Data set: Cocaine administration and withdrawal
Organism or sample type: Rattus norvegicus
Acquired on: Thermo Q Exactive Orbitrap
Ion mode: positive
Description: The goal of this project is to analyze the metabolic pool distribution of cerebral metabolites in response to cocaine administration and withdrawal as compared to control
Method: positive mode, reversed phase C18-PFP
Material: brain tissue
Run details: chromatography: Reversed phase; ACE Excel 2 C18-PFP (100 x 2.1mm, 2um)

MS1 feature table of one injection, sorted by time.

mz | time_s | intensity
716.5 | 166 | 1.9e5
656.6 | 166 | 3.7e6
525.5 | 166 | 1.7e6
670.0 | 166 | 3.1e5
502.9 | 167 | 3.3e5
670.4 | 167 | 1.6e5
669.6 | 167 | 1.6e5
660.4 | 167 | 2.5e5
503.3 | 167 | 2.0e5
618.3 | 167 | 1.7e5
495.7 | 167 | 5.8e5
660.7 | 167 | 2.8e5
539.1 | 168 | 5.4e5
245.1 | 168 | 2.5e5
740.0 | 169 | 9.9e5
592.2 | 169 | 8.2e5
493.7 | 169 | 1.6e5
970.2 | 169 | 5.8e5
739.3 | 169 | 2.4e5
985.9 | 169 | 2.0e5
536.1 | 169 | 1.9e5
388.2 | 170 | 4.7e5
808.7 | 170 | 3.9e5
656.2 | 170 | 3.6e5
492.2 | 170 | 7.7e5
655.6 | 170 | 4.0e5
969.8 | 170 | 2.9e5
648.1 | 170 | 2.7e5
486.4 | 170 | 2.6e5
510.0 | 171 | 1.3e6
550.3 | 171 | 1.8e5
166.1 | 171 | 1.6e5
454.4 | 171 | 1.6e5
679.5 | 171 | 7.0e5
532.6 | 171 | 2.5e5
605.4 | 171 | 1.9e5
752.6 | 172 | 3.2e5
339.2 | 172 | 1.8e5
377.2 | 173 | 4.2e6
547.0 | 173 | 1.9e5
